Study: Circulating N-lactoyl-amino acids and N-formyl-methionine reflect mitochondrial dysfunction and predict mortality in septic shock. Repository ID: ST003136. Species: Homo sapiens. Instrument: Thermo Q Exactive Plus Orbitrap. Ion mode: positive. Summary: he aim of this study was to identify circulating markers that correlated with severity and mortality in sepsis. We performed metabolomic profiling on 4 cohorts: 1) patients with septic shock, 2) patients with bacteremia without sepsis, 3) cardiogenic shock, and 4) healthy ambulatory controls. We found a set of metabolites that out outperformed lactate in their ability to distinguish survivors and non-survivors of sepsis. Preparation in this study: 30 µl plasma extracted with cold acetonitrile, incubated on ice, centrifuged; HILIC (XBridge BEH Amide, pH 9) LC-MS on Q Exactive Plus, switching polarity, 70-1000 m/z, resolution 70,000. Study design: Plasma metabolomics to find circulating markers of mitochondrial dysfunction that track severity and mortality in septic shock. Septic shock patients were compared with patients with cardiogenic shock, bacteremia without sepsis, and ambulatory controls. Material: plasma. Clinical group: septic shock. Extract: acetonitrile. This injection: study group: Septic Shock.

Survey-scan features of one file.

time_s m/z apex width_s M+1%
232 98.071 1.7e5 38 -
232 126.012 1.5e5 6 -
232 275.114 1.3e5 6 -
232 404.117 1.3e5 7 -
232 161.118 1.1e5 6 -
232 142.098 1.1e5 7 -
232 144.044 1.1e5 5 -
232 355.113 1.0e5 6 -
232 231.098 9.5e4 6 -
232 156.113 9.2e4 7 -
232 279.157 9.1e4 7 -
233 225.061 3.8e5 6 -
233 331.115 2.7e5 6 -
233 360.069 2.7e5 6 -
233 236.128 2.4e5 6 -
233 178.053 2.3e5 23 -
233 137.046 2.2e5 10 -
233 300.057 2.0e5 7 -
233 155.070 1.9e5 6 -
233 857.359 1.8e5 6 46
233 367.186 1.5e5 6 -
233 258.054 1.2e5 6 -
233 834.318 1.1e5 8 51
233 221.059 1.0e5 5 -
233 201.044 1.0e5 5 -
233 611.378 8.0e4 6 -
234 698.233 9.6e5 6 33
234 134.060 7.6e5 7 -
234 245.096 5.0e5 6 15
234 720.215 4.9e5 8 36
234 841.277 3.7e5 10 45
234 422.228 3.6e5 6 21
234 646.416 3.0e5 6 36
234 368.045 2.8e5 7 -
234 406.188 2.2e5 13 -
234 315.045 1.9e5 5 -
234 482.228 1.8e5 6 -
234 162.076 1.7e5 6 -
234 173.128 1.7e5 12 -
234 651.370 1.5e5 7 -
234 629.389 1.3e5 5 -
234 173.103 9.8e4 16 -
234 288.119 8.8e4 6 -
234 332.074 8.7e4 6 -
234 274.165 8.4e4 5 -
235 168.065 4.5e5 7 -
235 186.113 2.6e5 13 -
235 75.055 1.7e5 47 -
235 319.129 1.6e5 6 -
235 376.269 1.5e5 7 -
235 162.058 1.1e5 6 -
235 144.982 1.0e5 63 -
235 189.087 1.0e5 7 -
235 270.134 8.2e4 6 -
235 736.189 8.1e4 5 -
237 88.022 8.2e5 7 -
237 224.128 5.6e5 7 14
237 152.071 5.4e5 7 -
237 321.156 1.9e5 9 -
237 158.045 1.3e5 5 -
237 179.037 9.0e4 6 -
237 203.081 8.5e4 15 -
238 174.113 1.4e6 6 10
238 285.085 7.6e5 7 14
238 168.102 4.8e5 9 10
238 150.091 4.7e5 9 -
238 80.948 3.6e5 16 -
238 208.118 1.6e5 9 -
238 82.945 1.4e5 13 -
238 301.059 1.0e5 13 -
238 172.133 8.5e4 10 -
238 96.922 8.0e4 13 -
239 173.165 2.3e5 6 -
239 196.094 2.0e5 5 -
239 238.071 1.9e5 7 -
239 311.146 1.8e5 6 -
239 767.328 1.6e5 6 -
239 104.992 1.5e5 12 -
239 136.048 8.9e4 11 -
240 608.202 1.2e6 7 29
240 666.255 8.8e5 7 33
240 183.069 5.4e5 9 6
240 158.027 4.2e5 6 -
240 630.184 3.5e5 6 32
240 176.038 2.8e5 10 -
240 333.156 2.4e5 6 -
240 374.254 2.1e5 9 -
240 205.051 1.7e5 6 -
240 195.088 1.1e5 9 -
240 275.106 9.4e4 9 -
240 620.286 8.5e4 7 -
242 639.190 2.8e5 7 28
242 302.196 2.7e5 18 -
242 162.022 2.6e5 6 -
242 409.146 1.9e5 5 -
242 334.139 1.9e5 6 -
242 260.070 1.8e5 15 -
242 522.154 1.4e5 5 -
242 542.289 1.1e5 5 -
242 633.255 1.0e5 10 -
242 661.172 8.6e4 5 -
243 428.300 5.8e5 6 25
243 157.076 4.0e5 6 -
243 176.128 2.1e5 9 -
243 403.085 1.4e5 5 -
243 255.054 1.1e5 5 -
243 158.084 9.5e4 5 -
244 249.061 1.5e6 7 11
244 409.187 1.3e6 6 24
244 118.123 1.0e6 10 4
244 132.081 9.1e5 7 10
244 130.065 8.2e5 8 -
244 206.095 4.6e5 7 -
244 170.060 3.9e5 6 -
244 175.086 2.9e5 6 -
244 344.102 2.1e5 5 -
244 138.055 1.9e5 15 -
244 189.067 1.8e5 6 -
244 219.076 1.6e5 6 -
244 462.197 1.6e5 4 -
244 475.132 1.3e5 7 -
244 218.092 1.3e5 5 -
244 215.089 1.1e5 5 -
244 431.169 1.0e5 5 -
244 173.071 1.0e5 5 -
245 560.306 5.8e5 6 29
245 759.287 3.5e5 9 74
245 565.262 2.9e5 5 -
245 117.057 2.8e5 8 -
245 143.073 2.5e5 6 -
245 115.054 2.0e5 5 -
245 74.023 1.6e5 8 -
245 607.311 1.4e5 15 -
245 142.065 1.4e5 6 -
245 229.064 1.3e5 6 -
246 86.096 1.3e6 3 -
246 323.171 1.3e6 3 17
246 246.170 1.0e6 5 -
246 87.055 1.0e6 8 -
246 424.244 8.5e5 6 -
246 536.181 8.2e5 6 -
246 313.085 7.5e5 7 -
246 143.107 5.6e5 5 -
246 163.054 4.7e5 5 -
246 286.140 4.7e5 6 -
246 304.212 4.3e5 15 -
246 528.317 4.0e5 6 -
246 430.197 4.0e5 7 -
246 371.138 3.9e5 5 -
246 271.074 3.9e5 5 -
246 453.151 3.5e5 6 -
246 188.079 2.8e5 7 -
246 469.208 2.8e5 8 -
246 568.207 2.6e5 7 -
246 243.134 2.4e5 5 -
246 221.092 2.3e5 6 -
246 293.056 2.0e5 5 -
246 275.074 1.6e5 7 -
246 353.170 1.6e5 10 -
246 83.085 1.5e5 6 -
246 477.213 1.5e5 7 -
246 708.358 1.4e5 5 -
246 112.076 1.4e5 7 -
246 326.159 1.3e5 7 -
246 474.211 1.3e5 7 -
246 786.600 1.3e5 16 64
246 394.995 1.3e5 5 -
246 437.141 1.3e5 10 -
246 303.074 1.1e5 18 -
246 606.270 1.0e5 5 -
246 115.039 9.9e4 8 -
246 191.081 9.7e4 9 -
246 172.119 8.7e4 13 -
246 781.267 8.6e4 6 -
247 190.086 1.2e6 7 10
247 210.050 9.9e5 9 11
247 281.031 7.0e5 5 -
247 253.056 6.3e5 8 -
247 198.062 6.1e5 6 -
247 77.038 5.8e5 7 -
247 93.070 4.2e5 6 -
247 207.113 4.1e5 8 -
247 385.219 3.9e5 6 -
247 102.046 3.7e5 7 -
247 758.569 3.3e5 17 -
247 119.073 3.2e5 6 -
247 303.170 3.1e5 9 -
247 276.017 3.0e5 5 -
247 367.135 3.0e5 6 -
247 148.076 2.9e5 7 -
247 158.117 2.8e5 7 -
247 760.584 2.8e5 15 39
247 126.012 2.8e5 6 -
247 105.070 2.3e5 7 -
247 683.249 1.9e5 7 -
247 104.062 1.8e5 6 -
247 282.133 1.7e5 3 -
247 210.089 1.7e5 6 -
247 319.981 1.7e5 6 -
247 306.986 1.5e5 8 -
